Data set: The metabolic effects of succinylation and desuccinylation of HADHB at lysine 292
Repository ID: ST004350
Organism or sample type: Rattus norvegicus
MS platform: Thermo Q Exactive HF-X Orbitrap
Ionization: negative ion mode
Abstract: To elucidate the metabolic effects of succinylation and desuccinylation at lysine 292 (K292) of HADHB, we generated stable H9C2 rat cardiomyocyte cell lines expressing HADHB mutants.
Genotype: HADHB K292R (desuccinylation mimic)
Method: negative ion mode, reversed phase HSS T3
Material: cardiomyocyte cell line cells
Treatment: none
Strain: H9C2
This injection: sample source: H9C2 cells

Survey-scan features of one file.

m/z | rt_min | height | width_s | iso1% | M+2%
148.016 | 5.07 | 1.4e6 | 4 | - | -
357.222 | 5.07 | 9.9e5 | 5 | - | -
191.071 | 5.07 | 7.4e5 | 10 | - | -
146.965 | 5.07 | 7.4e5 | 75 | - | -
600.326 | 5.07 | 6.8e5 | 16 | - | -
273.134 | 5.07 | 5.9e5 | 13 | - | -
309.132 | 5.07 | 5.9e5 | 5 | - | -
334.094 | 5.07 | 5.6e5 | 7 | - | -
144.961 | 5.07 | 5.3e5 | 5 | - | -
232.975 | 5.09 | 3.2e6 | 82 | - | -
262.170 | 5.09 | 1.1e6 | 3 | - | -
134.006 | 5.09 | 9.3e5 | 4 | - | -
416.184 | 5.09 | 8.3e5 | 8 | - | -
153.128 | 5.09 | 6.8e5 | 5 | - | -
525.349 | 5.09 | 5.9e5 | 4 | - | -
299.007 | 5.09 | 5.1e5 | 23 | - | -
386.211 | 5.10 | 4.6e6 | 6 | 21 | -
164.017 | 5.10 | 2.4e6 | 6 | - | -
301.069 | 5.10 | 2.1e6 | 7 | - | -
195.065 | 5.10 | 1.0e6 | 6 | - | -
263.876 | 5.10 | 5.4e5 | 4 | - | -
279.232 | 5.10 | 5.3e5 | 52 | - | -
306.077 | 5.11 | 3.7e6 | 8 | - | -
187.133 | 5.11 | 2.4e6 | 5 | - | -
348.145 | 5.11 | 1.3e6 | 4 | - | -
525.245 | 5.11 | 1.3e6 | 3 | - | -
490.221 | 5.11 | 1.1e6 | 3 | - | -
345.148 | 5.11 | 9.8e5 | 7 | - | -
96.976 | 5.11 | 5.1e5 | 19 | - | -
212.910 | 5.11 | 5.0e5 | 11 | - | -
154.990 | 5.12 | 2.8e6 | 4 | - | -
502.112 | 5.12 | 1.7e6 | 4 | - | -
253.053 | 5.12 | 6.9e5 | 4 | - | -
143.020 | 5.12 | 6.2e5 | 21 | - | -
251.164 | 5.12 | 5.4e5 | 4 | - | -
139.075 | 5.14 | 2.6e6 | 4 | - | -
223.097 | 5.14 | 6.1e5 | 10 | - | -
291.124 | 5.14 | 5.8e5 | 4 | - | -
293.096 | 5.15 | 1.5e6 | 4 | - | -
127.112 | 5.15 | 1.2e6 | 4 | - | -
212.927 | 5.15 | 9.5e5 | 25 | - | -
265.108 | 5.15 | 8.7e5 | 7 | - | -
570.197 | 5.16 | 1.3e6 | 5 | - | -
379.044 | 5.16 | 9.5e5 | 4 | - | -
178.026 | 5.16 | 8.6e5 | 6 | - | -
243.160 | 5.16 | 8.4e5 | 14 | - | -
514.281 | 5.16 | 6.7e5 | 8 | - | -
151.076 | 5.16 | 6.5e5 | 10 | - | -
111.044 | 5.16 | 5.2e5 | 55 | - | -
362.161 | 5.17 | 1.0e6 | 4 | - | -
101.019 | 5.17 | 5.1e5 | 15 | - | -
324.180 | 5.19 | 4.8e6 | 4 | 17 | -
340.153 | 5.19 | 3.4e6 | 4 | - | -
300.135 | 5.19 | 3.4e6 | 4 | - | -
264.157 | 5.19 | 2.8e6 | 4 | - | -
225.148 | 5.19 | 2.4e6 | 5 | - | -
362.136 | 5.19 | 1.5e6 | 4 | - | -
326.143 | 5.19 | 1.3e6 | 7 | - | -
203.075 | 5.19 | 1.2e6 | 7 | - | -
302.132 | 5.19 | 1.1e6 | 5 | - | -
415.065 | 5.19 | 1.0e6 | 5 | - | -
207.102 | 5.19 | 1.0e6 | 10 | - | -
254.030 | 5.19 | 7.0e5 | 5 | - | -
144.065 | 5.19 | 6.7e5 | 46 | - | -
224.165 | 5.19 | 6.1e5 | 4 | - | -
130.058 | 5.19 | 5.8e5 | 71 | - | -
161.036 | 5.19 | 5.7e5 | 6 | - | -
126.030 | 5.19 | 5.4e5 | 14 | - | -
314.197 | 5.20 | 9.8e5 | 3 | - | -
273.171 | 5.20 | 9.1e5 | 5 | - | -
85.028 | 5.20 | 8.5e5 | 45 | - | -
379.132 | 5.20 | 8.5e5 | 4 | - | -
253.092 | 5.20 | 6.1e5 | 21 | - | -
249.016 | 5.20 | 6.0e5 | 5 | - | -
257.176 | 5.20 | 5.9e5 | 15 | - | -
201.148 | 5.21 | 3.0e6 | 5 | - | -
299.026 | 5.21 | 1.3e6 | 8 | - | -
283.155 | 5.21 | 1.3e6 | 8 | - | -
174.886 | 5.21 | 7.4e5 | 70 | - | -
269.176 | 5.21 | 6.9e5 | 9 | - | -
336.127 | 5.21 | 6.8e5 | 7 | - | -
283.116 | 5.21 | 6.6e5 | 8 | - | -
123.008 | 5.21 | 6.5e5 | 41 | - | -
97.065 | 5.21 | 6.4e5 | 6 | - | -
235.133 | 5.21 | 5.5e5 | 16 | - | -
109.028 | 5.21 | 5.3e5 | 27 | - | -
590.201 | 5.22 | 2.4e6 | 7 | 28 | -
247.097 | 5.22 | 1.3e6 | 8 | - | -
638.188 | 5.22 | 1.3e6 | 6 | - | -
313.112 | 5.22 | 9.8e5 | 11 | - | -
255.069 | 5.22 | 7.0e5 | 4 | - | -
271.154 | 5.22 | 6.8e5 | 11 | - | -
401.086 | 5.24 | 5.0e6 | 4 | 25 | -
271.118 | 5.24 | 1.0e6 | 8 | - | -
215.053 | 5.24 | 7.9e5 | 4 | - | -
343.211 | 5.24 | 7.4e5 | 8 | - | -
115.920 | 5.24 | 5.2e5 | 37 | - | -
450.172 | 5.25 | 4.4e6 | 4 | - | -
275.074 | 5.25 | 6.9e5 | 5 | - | -
227.129 | 5.26 | 6.2e6 | 5 | 13 | -
224.028 | 5.26 | 3.0e6 | 4 | - | -
225.112 | 5.26 | 2.2e6 | 5 | 15 | -
255.055 | 5.26 | 1.6e6 | 4 | - | -
225.025 | 5.26 | 1.4e6 | 5 | - | -
580.216 | 5.26 | 1.3e6 | 4 | - | -
183.138 | 5.26 | 1.2e6 | 7 | - | -
219.066 | 5.26 | 1.1e6 | 6 | - | -
168.029 | 5.26 | 7.2e5 | 11 | - | -
292.159 | 5.27 | 3.0e6 | 4 | - | -
165.055 | 5.27 | 1.8e6 | 6 | - | -
210.930 | 5.27 | 1.1e6 | 37 | - | -
244.101 | 5.27 | 6.3e5 | 10 | - | -
158.126 | 5.27 | 5.9e5 | 31 | - | -
329.233 | 5.29 | 4.4e6 | 9 | 23 | -
267.160 | 5.29 | 2.6e6 | 4 | - | -
166.086 | 5.29 | 1.1e6 | 3 | - | -
241.108 | 5.29 | 9.4e5 | 7 | - | -
290.124 | 5.29 | 8.4e5 | 2 | - | -
344.189 | 5.29 | 7.8e5 | 5 | - | -
251.059 | 5.29 | 5.6e5 | 3 | - | -
290.196 | 5.30 | 8.7e5 | 3 | - | -
372.168 | 5.30 | 8.4e5 | 3 | - | -
578.195 | 5.30 | 6.2e5 | 3 | - | -
171.979 | 5.31 | 3.8e6 | 4 | - | -
338.178 | 5.31 | 2.4e6 | 10 | - | -
301.005 | 5.31 | 2.1e6 | 4 | - | -
207.019 | 5.31 | 1.8e6 | 4 | - | -
173.977 | 5.31 | 1.3e6 | 4 | - | -
207.065 | 5.31 | 1.1e6 | 6 | - | -
200.137 | 5.31 | 8.7e5 | 5 | - | -
269.019 | 5.31 | 8.6e5 | 3 | - | -
542.199 | 5.31 | 5.5e5 | 4 | - | -
416.184 | 5.31 | 5.2e5 | 8 | - | -
309.100 | 5.32 | 1.3e6 | 9 | - | -
196.894 | 5.32 | 1.0e6 | 51 | - | -
336.982 | 5.32 | 7.8e5 | 5 | - | -
423.264 | 5.32 | 5.3e5 | 8 | - | -
443.169 | 5.34 | 8.3e5 | 4 | - | -
187.134 | 5.35 | 5.5e6 | 5 | 10 | -
245.079 | 5.35 | 3.4e6 | 5 | - | -
548.206 | 5.35 | 3.1e6 | 4 | 30 | -
235.145 | 5.35 | 1.1e6 | 6 | - | -
221.035 | 5.35 | 9.4e5 | 5 | - | -
819.589 | 5.35 | 5.4e5 | 17 | - | -
88.987 | 5.35 | 5.2e5 | 31 | - | -
792.580 | 5.35 | 5.2e5 | 8 | - | -
239.129 | 5.36 | 3.1e6 | 4 | 20 | -
247.097 | 5.36 | 2.0e6 | 3 | - | -
119.085 | 5.36 | 1.1e6 | 4 | - | -
544.177 | 5.36 | 7.9e5 | 4 | - | -
223.018 | 5.36 | 7.9e5 | 3 | - | -
203.107 | 5.36 | 7.3e5 | 5 | - | -
280.114 | 5.36 | 5.6e5 | 6 | - | -
261.112 | 5.37 | 3.8e6 | 4 | - | -
207.138 | 5.37 | 3.4e6 | 6 | - | -
488.244 | 5.37 | 2.5e6 | 8 | 24 | -
242.148 | 5.37 | 1.7e6 | 3 | - | -
281.140 | 5.37 | 1.7e6 | 16 | - | -
431.227 | 5.37 | 1.1e6 | 10 | - | -
195.138 | 5.37 | 9.2e5 | 5 | - | -
273.127 | 5.37 | 7.3e5 | 9 | - | -
196.025 | 5.37 | 6.0e5 | 4 | - | -
215.107 | 5.37 | 5.9e5 | 5 | - | -
257.175 | 5.37 | 5.5e5 | 6 | - | -
97.065 | 5.37 | 5.3e5 | 11 | - | -
291.124 | 5.39 | 4.4e6 | 5 | 26 | -
304.155 | 5.39 | 3.0e6 | 4 | - | -
179.070 | 5.39 | 2.3e6 | 4 | - | -
217.143 | 5.39 | 1.6e6 | 5 | - | -
197.154 | 5.39 | 1.0e6 | 3 | - | -
218.961 | 5.39 | 9.7e5 | 5 | - | -
163.112 | 5.39 | 9.5e5 | 8 | - | -
489.213 | 5.39 | 8.1e5 | 12 | - | -
248.080 | 5.39 | 7.9e5 | 39 | - | -
160.956 | 5.39 | 7.2e5 | 4 | - | -
233.117 | 5.39 | 6.2e5 | 8 | - | -
220.959 | 5.39 | 5.8e5 | 4 | - | -
162.953 | 5.39 | 5.7e5 | 4 | - | -
298.993 | 5.40 | 2.4e6 | 4 | - | -
257.138 | 5.40 | 1.6e6 | 7 | - | -
141.070 | 5.40 | 8.9e5 | 3 | - | -
339.181 | 5.40 | 7.0e5 | 13 | - | -
338.048 | 5.41 | 6.9e6 | 4 | 15 | 8
272.089 | 5.41 | 4.3e6 | 4 | 13 | -
251.095 | 5.41 | 1.1e6 | 11 | - | -
304.061 | 5.41 | 1.0e6 | 7 | - | -
578.195 | 5.41 | 8.5e5 | 4 | - | -
119.038 | 5.41 | 8.0e5 | 16 | - | -
210.087 | 5.41 | 5.4e5 | 4 | - | -
269.140 | 5.42 | 3.2e6 | 4 | 11 | -
818.595 | 5.42 | 1.4e6 | 11 | - | -
378.993 | 5.42 | 1.2e6 | 8 | - | -
179.107 | 5.42 | 1.1e6 | 4 | - | -
392.120 | 5.42 | 9.0e5 | 76 | - | -
522.286 | 5.42 | 7.6e5 | 4 | - | -
340.158 | 5.44 | 2.0e6 | 4 | 24 | -
224.028 | 5.44 | 1.7e6 | 6 | - | -
277.145 | 5.44 | 7.4e5 | 12 | - | -
253.127 | 5.44 | 7.3e5 | 8 | - | -
135.080 | 5.45 | 5.9e6 | 4 | - | -
209.084 | 5.45 | 1.9e6 | 10 | - | -
320.186 | 5.45 | 1.1e6 | 4 | - | -
297.243 | 5.45 | 8.1e5 | 32 | - | -
285.026 | 5.45 | 6.9e5 | 3 | - | -
473.269 | 5.45 | 5.0e5 | 13 | - | -
353.197 | 5.45 | 5.0e5 | 4 | - | -
373.132 | 5.46 | 1.3e6 | 10 | - | -
528.295 | 5.46 | 1.2e6 | 3 | - | -
297.171 | 5.46 | 9.8e5 | 8 | - | -
129.037 | 5.46 | 8.1e5 | 29 | - | -
447.280 | 5.47 | 5.8e6 | 3 | 37 | 38
471.325 | 5.47 | 2.5e6 | 4 | 41 | -
509.285 | 5.47 | 2.2e6 | 4 | 40 | -
443.170 | 5.47 | 2.1e6 | 4 | 23 | -
493.310 | 5.47 | 2.1e6 | 4 | - | -
234.112 | 5.47 | 1.1e6 | 4 | - | -
102.019 | 5.47 | 7.6e5 | 57 | - | -
410.299 | 5.47 | 7.2e5 | 3 | - | -
191.055 | 5.47 | 6.1e5 | 56 | - | -
285.126 | 5.48 | 3.8e6 | 9 | 16 | -
143.049 | 5.48 | 2.6e6 | 4 | - | -
209.118 | 5.48 | 2.5e6 | 7 | - | -
180.029 | 5.48 | 1.4e6 | 8 | - | -
818.587 | 5.48 | 1.4e6 | 5 | - | -
405.104 | 5.48 | 9.4e5 | 9 | - | -
324.218 | 5.48 | 8.7e5 | 6 | - | -
300.026 | 5.48 | 6.7e5 | 21 | - | -
590.201 | 5.50 | 6.1e6 | 4 | 28 | 19
173.117 | 5.50 | 4.4e6 | 6 | - | -
602.312 | 5.50 | 2.5e6 | 13 | 39 | -
318.171 | 5.50 | 8.9e5 | 3 | - | -
209.066 | 5.50 | 8.1e5 | 10 | - | -
309.170 | 5.50 | 5.6e5 | 16 | - | -
187.061 | 5.50 | 5.4e5 | 36 | - | -
345.047 | 5.51 | 4.0e6 | 10 | - | -
263.128 | 5.51 | 3.1e6 | 4 | 15 | -
359.165 | 5.51 | 1.6e6 | 7 | - | -
181.032 | 5.51 | 5.8e5 | 5 | - | -
110.024 | 5.51 | 5.0e5 | 5 | - | -
165.091 | 5.52 | 2.9e6 | 4 | - | -
211.095 | 5.52 | 1.8e6 | 4 | - | -
223.018 | 5.52 | 7.5e5 | 5 | - | -
375.034 | 5.52 | 5.2e5 | 5 | - | -
256.191 | 5.54 | 2.9e6 | 4 | - | -
155.107 | 5.54 | 2.8e6 | 4 | - | -
347.099 | 5.54 | 1.2e6 | 9 | - | -
393.044 | 5.54 | 8.7e5 | 7 | - | -
766.520 | 5.54 | 7.4e5 | 6 | - | -
716.268 | 5.54 | 6.4e5 | 6 | - | -
344.978 | 5.54 | 5.6e5 | 5 | - | -
291.124 | 5.55 | 3.5e6 | 4 | 17 | -
297.088 | 5.55 | 3.4e6 | 4 | - | -
125.023 | 5.55 | 2.6e6 | 8 | - | -
301.165 | 5.55 | 2.4e6 | 6 | 15 | -
155.001 | 5.55 | 2.0e6 | 83 | - | -
343.115 | 5.55 | 1.7e6 | 4 | - | -
199.112 | 5.55 | 1.2e6 | 4 | - | -
315.126 | 5.55 | 1.0e6 | 8 | - | -
588.189 | 5.55 | 8.9e5 | 6 | - | -
179.995 | 5.55 | 8.1e5 | 4 | - | -
151.076 | 5.55 | 6.7e5 | 7 | - | -
325.166 | 5.56 | 1.9e6 | 4 | - | -
191.107 | 5.56 | 1.5e6 | 4 | - | -
464.189 | 5.56 | 9.4e5 | 3 | - | -
152.001 | 5.56 | 7.8e5 | 16 | - | -
167.053 | 5.56 | 7.7e5 | 4 | - | -
336.127 | 5.56 | 7.4e5 | 5 | - | -
308.199 | 5.57 | 8.1e5 | 4 | - | -
303.084 | 5.57 | 8.1e5 | 10 | - | -
323.148 | 5.57 | 8.0e5 | 5 | - | -
207.065 | 5.57 | 7.6e5 | 7 | - | -
363.195 | 5.57 | 7.3e5 | 5 | - | -
169.159 | 5.57 | 7.1e5 | 3 | - | -
265.111 | 5.58 | 1.9e6 | 9 | - | -
205.087 | 5.58 | 6.2e5 | 21 | - | -
310.088 | 5.58 | 5.4e5 | 13 | - | -
315.057 | 5.60 | 3.0e6 | 4 | - | -
351.034 | 5.60 | 2.6e6 | 3 | - | -
179.070 | 5.60 | 2.1e6 | 4 | - | -
445.184 | 5.60 | 1.5e6 | 3 | - | -
481.164 | 5.60 | 1.1e6 | 4 | - | -
206.117 | 5.60 | 1.0e6 | 3 | - | -
282.252 | 5.60 | 6.2e5 | 23 | - | -
227.129 | 5.61 | 3.3e6 | 5 | 13 | -
654.764 | 5.61 | 5.5e5 | 8 | - | -
271.191 | 5.61 | 5.3e5 | 29 | - | -
212.910 | 5.61 | 5.2e5 | 26 | - | -
215.164 | 5.62 | 3.5e6 | 4 | - | -
197.060 | 5.62 | 1.2e6 | 4 | - | -
142.050 | 5.62 | 9.7e5 | 41 | - | -
287.223 | 5.63 | 2.4e6 | 11 | - | -
195.810 | 5.63 | 2.0e6 | 69 | - | -
193.123 | 5.63 | 9.8e5 | 5 | - | -
327.182 | 5.63 | 9.3e5 | 4 | - | -
766.519 | 5.63 | 8.3e5 | 5 | - | -
299.026 | 5.65 | 2.6e6 | 16 | - | -
231.103 | 5.65 | 2.6e6 | 5 | - | -
125.096 | 5.65 | 1.9e6 | 5 | - | -
221.118 | 5.65 | 1.8e6 | 5 | - | -
348.276 | 5.65 | 9.6e5 | 8 | - | -
427.031 | 5.65 | 9.0e5 | 11 | 44 | 65
235.097 | 5.65 | 5.9e5 | 11 | - | -
203.074 | 5.65 | 5.4e5 | 5 | - | -
237.149 | 5.66 | 6.3e6 | 5 | 14 | -
314.161 | 5.66 | 3.0e6 | 5 | - | -
373.044 | 5.66 | 2.6e6 | 11 | 32 | -
236.141 | 5.66 | 9.2e5 | 4 | - | -
297.133 | 5.66 | 6.9e5 | 4 | - | -
520.216 | 5.66 | 6.9e5 | 9 | - | -
214.087 | 5.66 | 6.2e5 | 3 | - | -
251.113 | 5.67 | 4.2e6 | 4 | - | -
279.124 | 5.67 | 1.6e6 | 5 | - | -
311.135 | 5.67 | 1.1e6 | 4 | - | -
191.071 | 5.67 | 1.0e6 | 5 | - | -
112.998 | 5.67 | 6.7e5 | 23 | - | -
299.186 | 5.67 | 6.5e5 | 17 | - | -
205.123 | 5.67 | 5.2e5 | 5 | - | -
185.154 | 5.68 | 2.4e6 | 6 | - | -
498.290 | 5.68 | 1.4e6 | 9 | 35 | -
194.045 | 5.68 | 9.6e5 | 5 | - | -
195.912 | 5.68 | 9.4e5 | 4 | - | -
197.909 | 5.68 | 9.2e5 | 3 | - | -
275.223 | 5.68 | 6.0e5 | 8 | - | -
375.184 | 5.68 | 5.9e5 | 16 | - | -
187.133 | 5.70 | 6.0e6 | 5 | 12 | -
234.976 | 5.70 | 4.4e6 | 64 | - | -
167.107 | 5.70 | 2.0e6 | 6 | - | -
232.134 | 5.70 | 1.9e6 | 3 | - | -
526.222 | 5.70 | 1.5e6 | 6 | - | -
764.609 | 5.70 | 1.0e6 | 4 | - | -
215.108 | 5.70 | 7.1e5 | 3 | - | -
311.186 | 5.71 | 3.8e6 | 7 | 19 | -
401.301 | 5.71 | 1.5e6 | 5 | - | -
305.031 | 5.71 | 8.5e5 | 3 | - | -
378.052 | 5.71 | 8.1e5 | 3 | - | -
241.038 | 5.71 | 7.4e5 | 5 | - | -
280.168 | 5.71 | 5.1e5 | 12 | - | -
211.035 | 5.72 | 5.9e6 | 4 | - | -
445.184 | 5.72 | 1.5e6 | 5 | - | -
481.165 | 5.72 | 1.2e6 | 4 | - | -
505.206 | 5.72 | 9.5e5 | 6 | - | -
416.248 | 5.72 | 7.5e5 | 5 | - | -
747.571 | 5.72 | 5.6e5 | 9 | - | -
309.135 | 5.73 | 6.3e6 | 4 | 15 | -
249.113 | 5.73 | 3.7e6 | 5 | 10 | -
207.139 | 5.73 | 3.2e6 | 5 | - | -
87.044 | 5.73 | 3.1e6 | 4 | - | -
180.102 | 5.73 | 2.4e6 | 4 | - | -
634.285 | 5.73 | 1.6e6 | 12 | - | -
235.134 | 5.73 | 1.3e6 | 16 | - | -
526.293 | 5.73 | 1.1e6 | 17 | - | -
738.537 | 5.73 | 1.0e6 | 21 | - | -
161.060 | 5.73 | 9.7e5 | 7 | - | -
219.105 | 5.73 | 8.9e5 | 12 | - | -
501.280 | 5.73 | 7.6e5 | 32 | - | -
765.541 | 5.73 | 7.3e5 | 8 | - | -
571.287 | 5.73 | 6.9e5 | 21 | - | -
146.036 | 5.73 | 6.6e5 | 4 | - | -
216.853 | 5.73 | 5.2e5 | 17 | - | -
201.956 | 5.75 | 1.8e6 | 36 | - | -
304.212 | 5.75 | 1.5e6 | 11 | - | -
227.030 | 5.75 | 1.1e6 | 4 | - | -
285.170 | 5.75 | 9.5e5 | 9 | - | -
437.267 | 5.75 | 5.9e5 | 12 | - | -
508.342 | 5.75 | 5.8e5 | 9 | - | -
153.091 | 5.76 | 4.8e6 | 5 | - | -
269.121 | 5.76 | 2.9e6 | 5 | - | -
259.137 | 5.76 | 1.5e6 | 3 | - | -
183.138 | 5.76 | 9.5e5 | 7 | - | -
330.236 | 5.76 | 7.2e5 | 11 | - | -
337.165 | 5.76 | 6.9e5 | 5 | - | -
438.298 | 5.76 | 6.6e5 | 23 | - | -
778.552 | 5.76 | 6.4e5 | 14 | - | -
175.077 | 5.76 | 6.4e5 | 7 | - | -
266.148 | 5.76 | 5.9e5 | 11 | - | -
135.894 | 5.77 | 9.7e5 | 23 | - | -
226.180 | 5.77 | 7.4e5 | 7 | - | -
177.912 | 5.77 | 7.1e5 | 42 | - | -
144.029 | 5.77 | 6.5e5 | 16 | - | -
724.519 | 5.77 | 6.3e5 | 12 | - | -
841.583 | 5.77 | 6.0e5 | 20 | - | -
868.611 | 5.77 | 6.0e5 | 20 | - | -
227.164 | 5.77 | 5.8e5 | 23 | - | -
619.285 | 5.77 | 5.7e5 | 16 | - | -
145.061 | 5.77 | 5.2e5 | 6 | - | -
153.128 | 5.79 | 4.4e6 | 4 | - | -
227.129 | 5.79 | 3.3e6 | 9 | 16 | -
179.107 | 5.79 | 1.5e6 | 3 | - | -
286.201 | 5.79 | 1.1e6 | 4 | - | -
281.084 | 5.79 | 1.1e6 | 5 | - | -
262.157 | 5.79 | 6.2e5 | 5 | - | -
121.038 | 5.79 | 6.2e5 | 46 | - | -
189.113 | 5.80 | 5.6e6 | 4 | - | -
329.233 | 5.80 | 3.5e6 | 14 | - | -
201.149 | 5.80 | 1.4e6 | 6 | - | -
209.108 | 5.80 | 1.4e6 | 8 | - | -
478.294 | 5.80 | 6.3e5 | 6 | - | -
177.068 | 5.80 | 6.1e5 | 3 | - | -
163.039 | 5.81 | 1.4e6 | 5 | - | -
195.065 | 5.81 | 6.0e5 | 5 | - | -
